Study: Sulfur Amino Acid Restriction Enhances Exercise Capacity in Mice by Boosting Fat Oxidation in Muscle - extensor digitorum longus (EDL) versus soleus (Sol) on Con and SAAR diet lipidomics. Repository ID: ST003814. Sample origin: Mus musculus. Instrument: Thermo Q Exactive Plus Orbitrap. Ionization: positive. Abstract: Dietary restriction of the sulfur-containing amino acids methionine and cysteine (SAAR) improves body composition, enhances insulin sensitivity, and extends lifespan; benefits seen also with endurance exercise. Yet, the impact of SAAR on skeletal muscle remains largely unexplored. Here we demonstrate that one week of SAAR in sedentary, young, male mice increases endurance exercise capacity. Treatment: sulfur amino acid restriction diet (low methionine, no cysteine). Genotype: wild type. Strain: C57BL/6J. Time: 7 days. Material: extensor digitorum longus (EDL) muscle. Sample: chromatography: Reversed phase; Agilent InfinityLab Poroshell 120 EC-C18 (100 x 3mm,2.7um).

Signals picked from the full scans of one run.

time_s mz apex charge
1117 884.713 7.1e5 1
1117 535.378 6.8e5 1
1117 802.694 6.5e5 1
1117 826.669 6.3e5 1
1117 467.315 6.0e5 1
1117 645.488 5.9e5 -
1117 577.425 5.0e5 1
1117 523.378 4.3e5 -
1117 833.585 4.1e5 -
1117 509.362 4.1e5 1
1117 926.722 4.0e5 1
1117 918.740 3.9e5 1
1117 813.392 3.8e5 -
1117 671.503 3.4e5 1
1117 441.300 3.3e5 -
1117 399.253 3.3e5 -
1117 808.739 3.2e5 1
1117 659.503 3.1e5 1
1117 951.883 2.8e5 1
1117 373.237 2.5e5 -
1117 331.190 2.4e5 -
1117 327.304 2.4e5 -
1117 777.616 2.3e5 1
1117 599.555 2.2e5 -
1117 910.728 2.2e5 -
1117 259.242 2.1e5 -
1117 592.444 2.1e5 -
1117 920.826 1.9e5 1
1119 891.697 8.1e5 1
1119 838.691 7.2e5 1
1119 619.639 4.2e5 1
1119 612.592 3.6e5 -
1119 922.730 3.0e5 1
1119 739.566 1.9e5 -
1119 699.534 1.9e5 -
1119 708.723 1.9e5 -
1120 820.738 8.3e5 1
1120 637.669 2.5e5 -
1120 944.938 2.2e5 -
1122 611.457 5.8e5 1
1122 706.743 4.8e5 1
1122 748.828 4.3e5 -
1123 834.754 7.5e5 1
1124 846.754 1.3e6 1
1124 800.669 8.1e5 1
1124 650.681 5.7e5 1
1124 944.755 4.6e5 1
1124 633.654 4.2e5 -
1124 726.660 2.4e5 -
1124 637.697 2.1e5 -
1124 769.633 2.1e5 -
1124 519.441 2.0e5 -
1126 864.707 1.5e6 1
1126 828.702 1.2e6 1
1126 550.592 6.1e5 1
1126 479.320 4.4e5 -
1126 485.273 2.7e5 -
1126 508.415 2.1e5 -
1127 860.770 1.0e6 1
1127 795.647 6.7e5 1
1127 752.676 6.0e5 1
1127 720.759 5.4e5 1
1127 842.477 2.4e5 -
1129 359.204 6.8e5 -
1129 919.600 6.2e5 1
1129 526.316 3.6e5 -
1129 896.770 1.9e5 -
1130 484.269 8.3e5 -
1130 916.796 7.8e5 1
1130 466.259 7.7e5 -
1130 865.553 5.7e5 1
1130 539.482 4.1e5 -
1130 798.691 3.7e5 -
1130 756.698 3.5e5 -
1130 922.786 2.5e5 1
1130 906.921 2.5e5 1
1130 976.963 2.0e5 1
1131 567.514 1.1e6 1
1131 570.546 9.0e5 1
1131 854.723 8.8e5 1
1131 556.509 6.3e5 1
1131 592.509 5.2e5 1
1131 762.843 5.1e5 -
1131 395.226 5.0e5 -
1131 584.541 3.9e5 1
1131 265.252 3.0e5 -
1131 626.588 2.6e5 -
1131 402.208 2.3e5 -
1133 584.561 8.5e5 1
1133 929.715 6.6e5 1
1133 758.569 5.5e5 -
1133 782.572 5.3e5 -
1133 834.601 3.0e5 -
1133 804.778 2.1e5 -
1133 946.742 1.9e5 -
1134 418.258 1.7e6 1
1134 553.498 1.6e6 1
1134 920.755 1.3e6 1
1134 821.662 1.1e6 1
1134 570.525 5.5e5 1
1134 513.304 1.9e5 -
1136 778.692 1.8e6 1
1136 886.786 1.4e6 1
1136 890.723 1.3e6 1
1136 763.846 2.8e5 -
1136 874.931 2.8e5 1
1136 810.755 2.7e5 -
1137 478.316 1.2e6 -
1137 970.807 2.1e5 -
1138 479.519 5.2e5 1
1138 878.723 2.9e5 1
1138 436.233 2.3e5 -
1140 946.770 1.2e6 1
1140 822.754 7.8e5 1
1140 797.688 7.1e5 -
1140 496.545 4.4e5 1
1140 866.779 3.3e5 1
1140 507.514 2.1e5 -
1141 845.735 1.6e6 1
1141 847.678 1.2e6 1
1141 836.771 1.1e6 1
1141 871.758 9.6e5 -
1141 418.222 4.6e5 -
1141 251.164 3.8e5 -
1141 771.647 3.3e5 -
1141 467.262 3.0e5 -
1141 440.268 2.6e5 -
1141 799.680 2.5e5 -
1141 884.771 2.2e5 -
1143 912.802 1.4e6 1
1143 550.556 6.7e5 1
1143 533.529 4.8e5 1
1143 892.797 4.6e5 -
1143 647.670 3.6e5 1
1143 284.294 2.9e5 -
1144 821.742 1.5e6 -
1144 797.663 1.0e6 1
1144 568.566 8.4e5 1
1144 664.697 5.9e5 1
1144 521.457 5.7e5 1
1144 635.525 4.5e5 1
1144 948.802 3.6e5 -
1144 949.805 3.5e5 -
1144 626.608 2.5e5 -
1145 940.739 4.2e5 1
1145 834.755 4.2e5 -
1145 864.766 3.3e5 1
1147 669.510 1.0e6 1
1147 493.534 5.5e5 1
1147 510.561 5.0e5 1
1147 878.808 3.9e5 -
1147 735.778 3.1e5 -
1147 932.937 2.6e5 1
1147 626.589 2.1e5 -
1148 873.693 1.0e6 1
1148 918.812 4.1e5 1
1150 547.472 1.7e6 1
1150 938.817 1.6e6 1
1150 860.769 9.3e5 -
1150 966.754 8.9e5 1
1150 890.780 8.8e5 1
1150 923.771 7.3e5 -
1150 754.692 7.0e5 1
1150 974.816 6.6e5 1
1150 880.738 5.4e5 1
1150 897.693 3.7e5 1
1150 817.981 3.5e5 -
1151 702.649 5.2e5 -
1151 679.715 3.4e5 -
1151 519.441 3.3e5 -
1151 946.806 3.3e5 1
1151 932.789 2.8e5 1
1151 532.348 2.2e5 -
1152 760.584 6.6e5 -
1152 859.749 6.5e5 1
1152 734.775 5.1e5 -
1152 748.791 4.6e5 1
1152 661.685 3.6e5 1
1152 962.816 3.1e5 1
1152 597.487 2.8e5 -
1154 976.833 1.4e6 1
1154 644.561 5.4e5 -
1154 898.766 3.5e5 -
1154 819.474 2.4e5 -
1154 936.801 2.1e5 -
1155 964.832 1.5e6 1
1155 948.785 1.0e6 1
1155 899.710 9.1e5 1
1155 678.712 6.8e5 -
1155 972.823 5.8e5 1
1157 886.785 1.1e6 1
1157 916.796 9.3e5 1
1157 922.786 7.9e5 -
1157 845.525 5.0e5 1
1157 512.301 4.9e5 -
1157 931.841 3.8e5 -
1157 923.707 3.4e5 1
1157 988.834 2.9e5 1
1157 843.946 2.6e5 -
1157 945.827 2.5e5 -
1157 775.740 2.1e5 -
1157 831.775 1.9e5 -
1158 909.765 7.9e5 1
1158 863.692 6.8e5 1
1158 992.770 5.7e5 1
1158 827.711 4.5e5 -
1158 958.804 3.6e5 1
1158 843.966 3.2e5 1
1158 790.875 2.1e5 -
1159 598.577 4.5e5 -
1159 916.978 3.3e5 -
1159 848.666 2.4e5 -
1161 838.786 8.7e5 1
1161 824.769 3.9e5 1
1161 612.592 3.8e5 -
1161 683.526 3.3e5 1
1162 573.487 1.7e6 -
1162 762.805 5.1e5 -
1162 924.783 3.9e5 -
1162 891.685 3.2e5 -
1162 366.373 2.0e5 -
1163 912.803 1.1e6 1
1163 906.753 8.9e5 1
1163 871.578 5.5e5 1
1163 718.645 3.7e5 -
1163 703.653 3.2e5 -
1163 984.821 3.0e5 -
1163 949.726 2.7e5 -
1163 811.703 2.4e5 -
1163 495.441 2.2e5 -
1163 564.374 2.0e5 -
1163 508.348 1.9e5 -
1165 942.811 1.1e6 1
1165 935.780 9.2e5 1
1165 521.456 8.1e5 1
1165 853.728 6.8e5 -
1165 836.771 5.3e5 1
1165 869.943 4.8e5 -
1165 777.719 4.6e5 -
1165 816.718 3.0e5 -
1165 950.728 2.9e5 -
1165 688.634 2.9e5 -
1165 801.765 2.3e5 -
1165 855.732 2.0e5 -
1166 932.771 5.4e5 1
1166 968.827 4.5e5 -
1166 866.783 4.1e5 -
1166 948.823 3.3e5 -
1166 693.731 2.5e5 -
1166 393.291 2.3e5 -
1166 536.343 2.0e5 -
1166 638.627 1.9e5 -
1168 892.797 7.5e5 1
1168 817.723 2.6e5 -
1168 283.263 2.4e5 -
1168 464.321 2.0e5 -
1169 599.503 1.4e6 1
1169 825.693 9.2e5 1
1169 974.839 6.8e5 1
1169 524.576 5.6e5 1
1169 819.994 4.9e5 1
1169 821.493 4.5e5 1
1169 862.768 4.4e5 -
1169 895.918 4.1e5 -
1169 934.806 3.6e5 1
1169 804.717 2.7e5 -
1169 675.701 2.4e5 -
1170 901.724 1.7e6 1
1170 862.786 1.1e6 1
1170 507.550 4.8e5 -
1170 763.808 3.3e5 -
1170 803.711 3.3e5 -
1170 969.831 3.1e5 -
1170 578.587 2.6e5 -
1172 547.472 1.7e6 1
1172 523.472 6.0e5 1
1172 961.795 5.6e5 1
1172 879.744 4.1e5 -
1172 597.487 3.0e5 -
1172 777.824 2.4e5 -
1173 909.774 7.7e5 -
1173 994.786 6.4e5 1
1173 493.408 3.0e5 -
1173 925.726 2.8e5 -
1173 663.640 2.3e5 -
1173 728.701 2.2e5 -
1173 551.494 2.1e5 -
1175 918.812 1.7e6 1
1175 911.781 1.4e6 1
1175 946.842 8.7e5 1
1175 990.848 7.1e5 1
1175 847.551 5.9e5 -
1175 502.374 2.7e5 -
1176 538.592 8.8e5 1
1176 829.730 7.8e5 1
1176 934.786 7.3e5 -
1176 846.970 6.4e5 -
1176 521.566 5.3e5 1
1176 702.649 4.9e5 -
1176 960.821 4.5e5 1
1177 847.537 8.2e5 1
1177 845.961 7.0e5 -
1177 650.005 1.9e5 -
1179 893.583 1.2e6 1
1179 735.642 4.8e5 1
1179 776.823 4.7e5 -
1179 986.838 3.7e5 1
1179 576.374 2.0e5 -
1180 871.959 7.0e5 -
1180 577.510 2.7e5 -
1180 689.716 2.3e5 -
1180 707.747 2.0e5 -
1182 937.796 1.8e6 1
1182 944.827 1.4e6 1
1182 908.770 1.2e6 -
1182 972.858 7.0e5 1
1182 779.593 3.9e5 -
1182 771.754 2.1e5 -
1183 873.591 1.3e6 1
1183 855.743 1.3e6 1
1183 871.943 1.1e6 -
1183 814.779 3.3e5 -
1183 570.457 2.0e5 -
1184 672.592 4.8e5 -
1186 599.503 1.7e6 1
1186 970.842 1.3e6 1
1186 852.803 1.2e6 1
1186 881.837 1.0e6 1
1186 263.236 2.9e5 -
1186 996.801 2.8e5 -
1186 721.762 2.5e5 -
1187 963.812 1.1e6 1
1187 881.759 1.0e6 -
1187 900.648 5.7e5 -
1187 977.830 2.4e5 -
1187 337.273 2.2e5 -
1189 602.522 1.2e6 1
1189 523.472 8.3e5 1
1189 897.930 7.6e5 -
1189 827.709 5.9e5 1
1189 823.507 3.8e5 -
1190 864.803 1.0e6 1
1190 894.813 6.0e5 1
1190 821.999 3.2e5 -
1190 936.823 2.5e5 -
1190 791.840 2.4e5 -
1190 805.726 2.4e5 -
1190 690.019 2.2e5 -
1190 283.175 2.1e5 -
1190 458.347 1.9e5 -
1191 910.784 9.8e5 -
1191 972.799 9.4e5 1
1191 832.746 3.3e5 1
1193 847.977 6.4e5 -
1193 948.852 5.5e5 1
1193 927.740 3.4e5 1
1193 690.979 2.1e5 -
1193 625.643 2.1e5 -
1193 478.301 1.9e5 -
1194 890.818 1.6e6 1
1194 992.863 9.1e5 1
1194 790.836 4.5e5 -
1194 890.798 4.1e5 -
1194 776.857 3.2e5 -
1194 703.731 2.0e5 -
1196 551.503 1.6e6 1
1196 920.828 1.5e6 1
1196 853.724 1.5e6 1
1196 849.564 9.7e5 1
1196 936.801 7.3e5 -
1196 975.818 5.6e5 -
1196 962.838 5.1e5 1
1196 831.745 4.6e5 -
1196 805.857 3.8e5 -
1196 928.813 3.1e5 -
1196 313.273 2.7e5 -
1196 976.854 2.5e5 -
1197 847.991 7.6e5 1
1197 535.581 4.2e5 1
1197 668.617 3.4e5 -
1197 490.301 2.2e5 -
1197 529.440 2.1e5 -
1197 735.779 1.9e5 -
1198 857.759 7.3e5 1
1198 282.279 2.7e5 -
1200 879.739 1.8e6 1
1200 873.965 1.5e6 -
1200 974.874 8.4e5 1
1200 552.608 4.2e5 1
1200 700.607 3.8e5 -
1201 946.843 1.8e6 1
1201 875.618 1.5e6 1
1201 916.813 7.4e5 -
1201 988.854 5.6e5 1
1201 778.590 5.5e5 -
1201 666.599 3.9e5 -
1201 579.525 3.2e5 -
1201 393.291 2.6e5 -
1202 994.879 5.4e5 -
1202 476.321 3.1e5 -
